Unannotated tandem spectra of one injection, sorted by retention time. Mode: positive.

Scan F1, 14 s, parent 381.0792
BEGIN PEAKS
203.041	0.01
229.484	0.02
379.242	0.01
381.082	1.00
END PEAKS

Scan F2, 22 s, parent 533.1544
BEGIN PEAKS
97.030	0.04
161.030	0.04
173.027	0.03
182.033	0.18
191.039	0.33
200.043	0.17
242.054	0.04
254.055	0.04
261.030	0.11
263.058	0.25
272.065	0.37
273.067	0.03
279.037	0.12
281.071	0.22
321.049	0.10
344.085	0.10
353.092	0.43
354.095	0.04
362.097	1.00
363.060	0.04
363.100	0.12
381.073	0.06
END PEAKS

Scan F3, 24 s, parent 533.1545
BEGIN PEAKS
161.028	0.04
182.034	0.18
191.039	0.33
200.045	0.19
209.053	0.03
242.053	0.04
251.060	0.04
261.029	0.07
263.061	0.23
272.065	0.41
273.062	0.04
279.040	0.11
281.069	0.19
321.049	0.11
323.082	0.04
344.086	0.13
353.091	0.45
354.093	0.03
362.096	1.00
363.061	0.04
363.097	0.08
381.063	0.03
END PEAKS

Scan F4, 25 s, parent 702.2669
BEGIN PEAKS
127.039	0.06
145.049	0.21
163.060	0.58
164.063	0.04
191.039	0.02
263.061	0.03
272.066	0.07
281.071	0.05
321.046	0.03
325.112	0.23
326.117	0.02
343.123	0.07
344.083	0.03
353.092	0.16
362.096	1.00
363.099	0.06
365.106	0.14
END PEAKS

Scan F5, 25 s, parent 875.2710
BEGIN PEAKS
353.093	0.05
362.096	1.00
363.098	0.09
364.094	0.02
533.154	0.12
533.655	0.05
END PEAKS

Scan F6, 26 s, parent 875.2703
BEGIN PEAKS
353.092	0.04
362.096	1.00
363.098	0.10
533.155	0.11
533.658	0.04
END PEAKS

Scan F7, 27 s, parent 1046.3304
BEGIN PEAKS
163.062	0.04
325.111	0.07
343.125	0.05
360.145	0.02
362.097	1.00
363.099	0.09
364.097	0.03
365.105	0.20
533.155	0.41
533.657	0.23
534.154	0.05
534.661	0.02
535.152	0.02
END PEAKS

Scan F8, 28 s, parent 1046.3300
BEGIN PEAKS
163.059	0.05
325.115	0.06
343.123	0.05
362.097	1.00
363.098	0.08
364.091	0.03
365.104	0.23
533.154	0.40
533.657	0.17
534.159	0.05
534.655	0.03
END PEAKS

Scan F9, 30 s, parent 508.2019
BEGIN PEAKS
91.038	0.03
120.081	1.00
121.084	0.09
131.049	0.07
138.057	0.03
145.048	0.02
149.061	0.04
163.059	0.03
166.086	0.68
167.090	0.05
204.087	0.04
365.107	0.12
END PEAKS

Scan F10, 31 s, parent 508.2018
BEGIN PEAKS
97.026	0.03
103.057	0.02
120.081	1.00
121.084	0.11
127.038	0.03
131.048	0.05
138.057	0.03
145.048	0.05
149.058	0.07
163.059	0.03
166.086	0.78
166.134	0.03
167.087	0.08
204.088	0.02
227.968	0.02
279.035	0.03
347.098	0.02
365.103	0.17
386.039	0.02
END PEAKS

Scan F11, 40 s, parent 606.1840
BEGIN PEAKS
111.041	0.06
145.049	0.07
182.031	0.18
191.039	0.14
198.025	0.07
200.043	0.15
255.064	0.10
263.061	0.17
264.071	0.24
264.141	0.07
272.059	0.20
276.026	0.07
279.036	0.10
281.066	0.14
321.045	0.10
332.083	0.06
353.089	0.39
362.094	1.00
363.101	0.14
365.105	0.16
393.089	0.07
435.124	0.19
END PEAKS

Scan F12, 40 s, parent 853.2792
BEGIN PEAKS
138.053	0.10
168.062	0.08
186.077	0.04
204.086	0.28
204.170	0.03
205.089	0.08
321.046	0.03
337.006	0.02
339.017	0.02
362.095	0.03
365.104	0.07
366.151	0.04
381.063	0.02
387.084	0.02
422.054	0.03
435.129	0.05
510.052	0.02
511.162	1.00
511.265	0.03
512.164	0.27
513.189	0.05
627.314	0.03
END PEAKS

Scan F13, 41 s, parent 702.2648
BEGIN PEAKS
127.039	0.04
145.049	0.12
163.060	0.31
164.064	0.02
191.036	0.03
200.042	0.03
263.064	0.04
272.065	0.08
281.070	0.09
321.050	0.03
325.112	0.13
326.113	0.04
343.121	0.05
344.085	0.04
353.092	0.17
362.097	1.00
363.098	0.08
365.107	0.17
END PEAKS

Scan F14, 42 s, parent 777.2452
BEGIN PEAKS
157.086	0.10
264.075	0.08
277.001	0.29
281.081	0.11
294.012	0.08
299.024	0.07
319.016	0.07
321.050	0.07
353.091	0.16
362.095	1.00
363.092	0.08
365.112	0.21
397.045	0.49
415.049	0.11
433.021	0.29
434.016	0.14
435.012	0.26
435.124	0.54
436.116	0.11
469.055	0.07
479.049	0.11
619.109	0.09
END PEAKS

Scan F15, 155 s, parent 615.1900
BEGIN PEAKS
108.048	0.03
222.970	0.03
281.085	0.02
301.076	0.14
302.076	0.03
337.105	1.00
338.107	0.15
338.343	0.02
339.109	0.03
371.063	0.02
410.024	0.03
411.851	0.03
430.052	0.02
463.520	0.02
492.037	0.04
573.988	0.02
END PEAKS

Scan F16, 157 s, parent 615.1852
BEGIN PEAKS
156.018	0.03
272.945	0.03
301.071	0.15
337.105	1.00
337.213	0.03
337.969	0.03
338.107	0.17
356.045	0.03
371.068	0.06
375.439	0.03
395.974	0.03
402.486	0.04
418.879	0.03
419.933	0.04
424.906	0.03
449.969	0.03
454.046	0.03
455.003	0.04
466.569	0.03
472.701	0.03
486.011	0.03
579.138	0.03
END PEAKS

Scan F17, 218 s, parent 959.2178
BEGIN PEAKS
102.055	0.02
183.147	0.19
184.151	0.05
189.123	0.05
211.143	0.25
212.145	0.03
286.175	1.00
287.179	0.21
288.180	0.03
385.245	0.03
513.765	0.03
763.109	0.02
787.884	0.02
858.401	0.04
858.663	0.02
858.909	0.07
859.409	0.03
888.171	0.03
888.435	0.03
END PEAKS

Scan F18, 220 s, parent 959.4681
BEGIN PEAKS
84.046	0.06
101.073	0.06
143.118	0.06
183.149	0.23
187.148	0.05
189.121	0.06
197.137	0.05
211.144	0.32
283.153	0.05
284.160	0.05
286.176	1.00
287.176	0.17
288.177	0.07
385.242	0.11
496.273	0.05
801.403	0.07
825.881	0.05
830.633	0.06
858.401	0.10
858.557	0.05
858.892	0.07
859.410	0.08
END PEAKS

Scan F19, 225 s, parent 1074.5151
BEGIN PEAKS
183.147	0.15
189.122	0.05
211.144	0.29
216.119	0.05
244.095	0.16
286.176	1.00
286.291	0.04
287.177	0.26
385.243	0.05
614.766	0.04
752.348	0.05
821.884	0.04
845.720	0.04
856.449	0.04
857.014	0.04
896.736	0.04
940.433	0.06
940.764	0.05
946.112	0.07
979.149	0.09
979.463	0.04
980.141	0.04
END PEAKS

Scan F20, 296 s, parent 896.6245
BEGIN PEAKS
101.071	0.13
136.074	0.31
138.052	0.15
169.133	0.15
181.097	0.15
183.149	0.33
184.150	0.13
198.124	0.22
199.134	0.14
211.142	0.29
217.132	0.20
226.120	1.00
245.135	0.13
268.166	0.13
323.180	0.16
327.166	0.16
340.165	0.18
354.170	0.19
387.202	0.13
415.241	0.15
465.211	0.23
716.355	0.24
END PEAKS

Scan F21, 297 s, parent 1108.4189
BEGIN PEAKS
138.053	0.22
169.132	0.25
183.151	0.27
198.123	0.27
204.085	0.20
211.148	0.62
217.132	0.34
226.118	1.00
286.145	0.22
327.167	0.24
410.238	0.39
426.231	0.22
436.255	0.37
453.245	0.23
533.313	0.20
566.331	0.18
578.330	0.22
598.307	0.18
677.392	0.22
697.376	0.19
698.339	0.25
712.400	0.23
END PEAKS

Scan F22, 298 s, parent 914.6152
BEGIN PEAKS
115.086	0.17
136.075	0.16
169.133	0.18
183.149	0.49
197.129	0.15
198.123	0.26
211.143	0.41
217.133	0.23
226.119	1.00
233.130	0.18
268.167	0.18
323.169	0.16
354.174	0.19
410.235	0.15
436.255	0.23
453.242	0.21
500.283	0.18
511.290	0.18
578.298	0.16
624.369	0.17
629.321	0.17
716.361	0.17
END PEAKS

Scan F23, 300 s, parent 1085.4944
BEGIN PEAKS
115.087	0.18
136.077	0.14
183.149	0.27
198.123	0.21
211.145	0.36
226.118	1.00
227.117	0.14
268.166	0.20
323.174	0.21
340.161	0.12
410.236	0.18
436.253	0.23
453.245	0.15
470.248	0.13
473.239	0.16
511.287	0.13
533.305	0.14
578.299	0.14
598.300	0.15
624.374	0.18
716.360	0.13
776.464	0.12
END PEAKS

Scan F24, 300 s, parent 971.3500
BEGIN PEAKS
110.072	0.13
115.084	0.12
169.099	0.11
183.149	0.53
198.125	0.18
211.145	0.34
226.118	1.00
245.129	0.11
261.123	0.12
323.170	0.18
327.167	0.13
339.199	0.13
340.160	0.12
354.178	0.14
410.240	0.15
436.253	0.18
453.242	0.14
473.236	0.12
511.283	0.13
578.303	0.15
629.324	0.14
716.364	0.16
END PEAKS

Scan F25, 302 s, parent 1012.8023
BEGIN PEAKS
115.088	0.19
129.101	0.16
169.133	0.16
183.149	0.46
197.127	0.18
198.125	0.19
211.144	0.50
217.133	0.19
226.119	1.00
226.153	0.15
245.130	0.25
323.167	0.31
324.229	0.15
327.166	0.17
340.162	0.26
410.237	0.19
436.254	0.33
453.247	0.16
511.282	0.15
624.370	0.23
776.461	0.15
862.473	0.15
END PEAKS

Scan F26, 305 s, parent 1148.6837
BEGIN PEAKS
136.075	0.15
183.149	0.55
211.143	0.30
212.103	0.16
226.118	1.00
227.119	0.31
282.176	0.16
309.159	0.17
318.144	0.19
323.172	0.20
340.172	0.25
367.232	0.15
410.234	0.21
436.251	0.33
440.252	0.17
453.240	0.23
473.241	0.19
549.334	0.18
624.372	0.16
785.436	0.15
862.474	0.20
1143.630	0.20
END PEAKS

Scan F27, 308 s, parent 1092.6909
BEGIN PEAKS
169.131	0.24
183.150	0.17
197.126	0.19
198.124	0.23
211.144	0.42
217.135	0.37
226.118	1.00
233.130	0.18
245.132	0.18
268.164	0.31
323.167	0.21
339.198	0.17
340.166	0.18
354.174	0.16
410.243	0.20
436.255	0.29
453.241	0.22
470.242	0.19
511.285	0.15
598.305	0.17
716.359	0.15
1059.613	0.26
END PEAKS

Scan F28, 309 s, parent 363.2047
BEGIN PEAKS
110.976	0.02
183.067	0.07
201.079	0.15
219.090	0.16
220.093	0.04
237.100	1.00
238.105	0.10
252.946	0.03
255.113	0.16
363.201	0.03
END PEAKS

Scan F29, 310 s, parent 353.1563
BEGIN PEAKS
98.075	0.05
109.101	0.04
126.043	0.04
134.995	0.05
149.015	0.07
151.866	0.04
167.029	0.05
172.024	0.05
189.013	0.06
190.950	0.06
191.086	0.05
195.062	0.05
203.968	0.06
218.004	0.05
230.984	0.04
237.081	0.08
237.099	0.14
245.062	0.05
292.235	0.04
312.956	0.05
339.228	0.05
353.158	1.00
END PEAKS

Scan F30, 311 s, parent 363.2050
BEGIN PEAKS
126.024	0.02
135.037	0.02
149.014	0.02
183.070	0.09
200.045	0.02
201.080	0.11
202.987	0.03
217.091	0.04
219.090	0.25
220.991	0.02
237.099	1.00
238.030	0.02
238.106	0.06
239.106	0.03
253.086	0.03
255.110	0.12
363.201	0.03
END PEAKS

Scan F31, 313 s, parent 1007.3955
BEGIN PEAKS
136.075	0.22
169.095	0.19
169.132	0.21
183.150	0.61
198.123	0.24
211.146	0.66
212.142	0.17
217.137	0.29
226.118	1.00
268.168	0.17
318.147	0.19
323.172	0.31
324.227	0.20
339.201	0.33
340.166	0.20
410.236	0.25
453.250	0.26
465.212	0.16
507.220	0.27
508.315	0.18
624.373	0.32
662.424	0.17
END PEAKS

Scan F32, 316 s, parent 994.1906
BEGIN PEAKS
120.081	0.17
136.077	0.21
169.137	0.22
173.131	0.19
183.148	0.41
211.143	0.65
226.118	1.00
227.120	0.27
245.129	0.20
257.123	0.21
323.168	0.19
339.205	0.19
354.175	0.16
392.209	0.18
397.219	0.19
436.259	0.29
453.245	0.28
550.315	0.18
566.334	0.20
598.293	0.27
624.374	0.31
697.366	0.20
END PEAKS

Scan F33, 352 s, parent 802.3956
BEGIN PEAKS
122.058	0.03
137.136	0.02
142.028	0.02
167.029	0.02
220.038	0.25
221.038	0.02
263.233	0.02
268.056	0.03
286.068	0.02
337.274	1.00
338.281	0.14
339.273	0.04
355.065	0.02
430.109	0.05
437.185	0.02
556.298	0.06
557.315	0.02
583.044	0.03
622.334	0.03
802.400	0.02
END PEAKS

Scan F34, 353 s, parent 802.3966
BEGIN PEAKS
91.056	0.03
95.085	0.02
152.067	0.04
188.112	0.03
220.037	0.27
221.035	0.03
250.056	0.03
268.065	0.04
273.043	0.03
296.075	0.03
337.272	1.00
338.277	0.22
339.278	0.03
393.215	0.02
437.212	0.03
466.129	0.06
487.068	0.03
510.846	0.03
538.031	0.03
538.281	0.02
556.302	0.15
586.330	0.03
END PEAKS

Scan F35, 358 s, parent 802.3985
BEGIN PEAKS
122.062	0.05
140.072	0.03
152.070	0.24
188.087	0.06
220.039	0.15
250.047	0.03
294.074	0.07
337.274	1.00
338.277	0.26
339.277	0.04
350.149	0.04
368.156	0.05
478.290	0.06
538.288	0.23
539.294	0.06
556.303	0.78
557.306	0.26
558.315	0.05
586.316	0.09
604.322	0.10
766.370	0.08
802.404	0.07
END PEAKS

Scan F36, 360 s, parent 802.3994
BEGIN PEAKS
122.060	0.10
140.069	0.07
152.073	0.12
170.082	0.05
188.091	0.09
206.103	0.05
220.041	0.10
294.076	0.08
337.274	1.00
338.277	0.23
339.276	0.07
478.291	0.06
538.291	0.28
539.305	0.07
556.304	0.89
557.307	0.33
558.313	0.05
568.305	0.07
586.313	0.15
587.320	0.04
604.325	0.08
802.392	0.05
END PEAKS

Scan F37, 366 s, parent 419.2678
BEGIN PEAKS
211.100	0.12
212.104	0.02
229.111	0.17
230.113	0.02
247.121	0.64
248.125	0.05
265.132	1.00
266.134	0.13
283.141	0.12
401.254	0.02
419.268	0.02
END PEAKS

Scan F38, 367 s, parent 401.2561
BEGIN PEAKS
211.100	0.16
229.110	0.19
247.121	0.68
248.124	0.04
249.155	0.07
265.132	1.00
266.136	0.11
283.141	0.10
END PEAKS

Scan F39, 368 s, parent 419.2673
BEGIN PEAKS
211.099	0.12
229.110	0.19
247.121	0.60
248.125	0.06
265.132	1.00
266.137	0.08
283.142	0.10
419.271	0.02
END PEAKS

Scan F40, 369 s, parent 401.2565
BEGIN PEAKS
133.966	0.03
185.049	0.02
199.077	0.02
204.966	0.02
211.096	0.16
229.112	0.16
238.916	0.02
245.104	0.02
247.122	0.65
248.123	0.04
249.157	0.10
265.131	1.00
266.134	0.09
283.143	0.12
284.146	0.04
311.164	0.02
END PEAKS

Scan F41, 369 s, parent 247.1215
BEGIN PEAKS
108.996	0.08
124.089	0.07
146.996	0.07
150.105	0.10
151.044	0.07
162.106	0.17
165.006	0.10
175.066	0.07
183.032	0.09
187.063	0.07
193.075	0.08
201.085	0.08
211.102	0.18
215.099	0.09
229.077	0.07
229.110	0.35
247.120	1.00
END PEAKS

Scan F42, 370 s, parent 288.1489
BEGIN PEAKS
109.099	0.05
117.067	0.06
126.898	0.06
127.037	0.05
136.932	0.05
151.016	0.04
165.108	0.04
205.918	0.04
211.099	0.16
228.110	0.04
229.110	0.32
234.135	0.05
243.070	0.04
247.123	0.91
248.130	0.04
251.154	0.05
265.132	1.00
266.133	0.05
281.137	0.04
283.140	0.06
283.163	0.05
284.140	0.04
END PEAKS

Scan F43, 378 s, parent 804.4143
BEGIN PEAKS
122.058	0.06
140.071	0.08
152.069	0.12
170.083	0.12
184.073	0.08
188.098	0.11
220.037	0.11
250.047	0.06
276.069	0.06
294.073	0.11
339.289	1.00
340.297	0.21
341.292	0.06
350.141	0.06
540.312	0.25
541.310	0.08
558.319	0.76
559.323	0.24
588.327	0.14
606.345	0.13
768.394	0.08
804.404	0.09
END PEAKS

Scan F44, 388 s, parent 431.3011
BEGIN PEAKS
95.087	0.11
112.028	0.20
131.002	0.32
149.012	0.52
167.021	0.44
183.176	0.07
185.027	0.06
203.111	0.52
212.116	0.08
223.049	1.00
239.129	0.23
257.143	0.19
275.154	0.75
276.157	0.07
293.163	0.28
294.193	0.27
294.703	0.08
313.168	0.07
331.179	0.58
332.178	0.15
349.187	0.75
350.190	0.20
END PEAKS

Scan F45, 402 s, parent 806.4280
BEGIN PEAKS
124.078	0.07
140.073	0.11
142.089	0.08
152.071	0.33
184.074	0.22
188.088	0.22
220.040	0.27
263.122	0.10
341.305	0.98
342.307	0.21
343.316	0.09
396.022	0.07
426.318	0.08
542.320	0.29
560.332	1.00
561.344	0.24
562.341	0.11
590.339	0.12
591.348	0.12
608.353	0.17
636.242	0.10
806.426	0.08
END PEAKS

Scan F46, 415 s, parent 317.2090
BEGIN PEAKS
105.032	0.06
105.072	0.05
112.998	0.05
118.969	0.04
121.026	0.05
143.004	0.05
149.060	0.15
153.025	0.05
157.107	0.05
167.026	0.06
195.027	0.05
204.834	0.05
219.176	0.14
225.119	0.05
239.128	0.19
240.134	0.08
257.139	0.20
258.153	0.08
275.152	1.00
276.157	0.07
293.166	0.40
315.180	0.05
END PEAKS

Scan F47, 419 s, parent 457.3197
BEGIN PEAKS
239.131	0.13
240.135	0.02
257.143	0.22
258.144	0.04
275.153	1.00
276.157	0.13
277.185	0.06
293.164	0.44
294.166	0.08
311.174	0.06
END PEAKS

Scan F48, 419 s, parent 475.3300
BEGIN PEAKS
239.131	0.14
257.141	0.26
258.150	0.02
275.153	1.00
276.157	0.17
293.163	0.39
294.166	0.06
311.170	0.08
END PEAKS

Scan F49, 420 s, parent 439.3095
BEGIN PEAKS
140.068	0.03
201.185	0.04
239.131	0.15
257.142	0.26
258.142	0.04
261.129	0.02
275.153	1.00
276.156	0.14
293.110	0.02
293.163	0.47
294.161	0.04
295.172	0.02
311.173	0.03
353.196	0.03
END PEAKS

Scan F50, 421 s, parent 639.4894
BEGIN PEAKS
239.133	0.11
240.141	0.03
245.153	0.04
257.144	0.23
275.152	1.00
275.228	0.02
276.158	0.13
290.083	0.03
293.165	0.41
294.166	0.03
311.192	0.05
312.173	0.03
320.154	0.02
339.288	0.02
341.205	0.14
439.304	0.03
457.322	0.10
458.324	0.04
459.348	0.02
460.356	0.02
475.331	0.04
570.054	0.02
END PEAKS

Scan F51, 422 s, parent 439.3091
BEGIN PEAKS
233.103	0.02
239.130	0.14
240.136	0.07
257.142	0.33
275.153	1.00
276.153	0.11
276.283	0.03
277.158	0.03
277.202	0.03
293.164	0.57
294.166	0.11
311.172	0.04
END PEAKS

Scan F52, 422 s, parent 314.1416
BEGIN PEAKS
80.065	0.07
91.057	0.05
105.034	0.08
134.988	0.05
149.061	0.22
158.975	0.07
175.023	0.06
176.982	0.05
179.048	0.05
219.173	0.05
239.132	0.17
245.144	0.06
257.142	0.25
258.143	0.05
269.085	0.06
271.098	0.12
275.153	1.00
276.159	0.13
278.157	0.05
291.121	0.06
293.164	0.65
294.168	0.07
END PEAKS

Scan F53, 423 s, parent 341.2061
BEGIN PEAKS
116.968	0.06
140.000	0.07
152.994	0.07
156.981	0.11
161.016	0.10
170.995	0.09
174.989	0.13
176.985	0.10
189.005	0.08
190.997	0.06
239.131	0.23
257.143	0.22
258.139	0.08
275.150	1.00
276.163	0.06
291.124	0.06
293.164	0.33
294.168	0.08
311.183	0.08
312.137	0.06
321.151	0.06
341.206	0.29
END PEAKS

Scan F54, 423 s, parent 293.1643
BEGIN PEAKS
239.128	0.09
240.135	0.03
257.143	0.18
258.139	0.03
275.153	1.00
276.156	0.09
277.177	0.02
293.161	0.32
END PEAKS

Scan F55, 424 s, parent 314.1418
BEGIN PEAKS
82.981	0.07
89.940	0.06
98.107	0.06
121.100	0.06
149.058	0.15
165.035	0.11
174.992	0.09
239.135	0.12
249.054	0.07
254.093	0.07
257.146	0.35
258.142	0.11
267.086	0.06
271.108	0.07
273.118	0.11
275.154	1.00
276.154	0.18
291.130	0.08
293.164	0.51
294.165	0.07
309.128	0.06
311.176	0.07
END PEAKS

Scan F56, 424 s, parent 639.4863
BEGIN PEAKS
184.063	0.03
239.132	0.19
240.140	0.05
245.151	0.04
257.141	0.29
275.153	1.00
276.160	0.11
277.181	0.03
278.177	0.05
293.164	0.56
294.169	0.06
298.172	0.03
311.176	0.08
339.293	0.03
341.208	0.42
342.209	0.05
343.226	0.04
413.806	0.04
457.317	0.06
475.311	0.04
476.334	0.03
599.140	0.03
END PEAKS

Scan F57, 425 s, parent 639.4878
BEGIN PEAKS
239.139	0.04
257.148	0.24
258.149	0.04
275.155	1.00
276.157	0.06
287.976	0.04
293.163	0.26
294.175	0.09
311.169	0.07
327.121	0.05
337.234	0.05
341.206	0.37
342.206	0.06
350.669	0.04
353.195	0.06
371.208	0.04
377.233	0.04
444.270	0.05
457.319	0.06
475.339	0.07
537.794	0.04
543.699	0.05
END PEAKS

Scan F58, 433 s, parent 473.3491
BEGIN PEAKS
112.028	0.23
131.002	0.20
149.013	0.20
167.023	0.42
185.036	0.08
211.206	0.09
217.127	0.58
223.049	0.87
224.056	0.10
267.162	0.19
285.176	0.30
285.244	0.14
303.185	1.00
304.190	0.16
321.196	0.19
322.224	0.63
322.727	0.24
341.202	0.08
359.211	0.60
360.212	0.12
377.221	0.45
378.221	0.17
END PEAKS

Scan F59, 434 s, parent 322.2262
BEGIN PEAKS
95.086	0.08
107.089	0.04
114.998	0.04
123.117	0.04
131.002	0.26
132.007	0.06
137.014	0.04
149.013	0.29
167.024	0.34
185.031	0.06
193.195	0.05
223.050	0.46
229.208	0.06
267.162	0.29
268.167	0.04
285.172	0.39
285.245	0.16
286.183	0.12
286.242	0.04
303.184	1.00
304.185	0.16
305.186	0.06
END PEAKS

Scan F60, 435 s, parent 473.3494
BEGIN PEAKS
112.028	0.27
121.035	0.09
131.002	0.20
149.012	0.23
167.023	0.41
169.026	0.07
180.106	0.07
217.126	0.65
223.049	0.85
267.167	0.23
285.173	0.35
285.242	0.11
303.185	1.00
304.187	0.24
321.194	0.27
322.226	0.52
322.730	0.17
359.211	0.70
360.218	0.12
377.223	0.48
378.222	0.09
473.349	0.11
END PEAKS

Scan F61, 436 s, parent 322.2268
BEGIN PEAKS
83.088	0.05
98.975	0.06
109.105	0.09
114.027	0.05
131.003	0.20
137.012	0.05
149.011	0.43
153.060	0.05
167.023	0.45
171.021	0.05
223.047	0.20
267.165	0.34
268.176	0.05
269.166	0.07
274.105	0.05
283.169	0.07
285.176	0.17
285.242	0.07
301.172	0.08
303.185	1.00
304.185	0.21
305.190	0.10
END PEAKS

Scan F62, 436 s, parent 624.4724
BEGIN PEAKS
217.127	0.12
223.050	0.05
226.132	0.03
303.184	0.05
319.222	0.02
321.241	0.02
322.226	0.20
322.731	0.06
325.235	1.00
326.239	0.06
359.214	0.05
377.221	0.03
393.971	0.03
455.988	0.02
475.997	0.03
477.987	0.04
540.007	0.11
558.020	0.04
622.030	0.88
END PEAKS

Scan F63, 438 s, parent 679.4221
BEGIN PEAKS
184.076	0.07
202.997	0.03
267.166	0.15
268.171	0.04
285.176	0.14
286.183	0.04
303.185	1.00
304.187	0.11
321.200	0.15
329.195	0.04
341.199	0.19
342.203	0.04
359.208	0.49
375.256	0.07
377.175	0.04
377.218	0.05
378.233	0.04
395.187	0.11
433.242	0.04
569.413	0.26
570.408	0.10
587.412	0.05
END PEAKS

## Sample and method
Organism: Homo sapiens
MS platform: maXis
Study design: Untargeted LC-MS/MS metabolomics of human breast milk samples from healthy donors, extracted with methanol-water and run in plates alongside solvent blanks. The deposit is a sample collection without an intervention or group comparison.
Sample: clinical group: healthy; extract: methanol-water (4:1); material: breast milk; method: positive ESI, C18 RP-UPLC, maXis Impact, 10 uL injection
Keywords: breast milk, GNPS, SEED CMI
Accession: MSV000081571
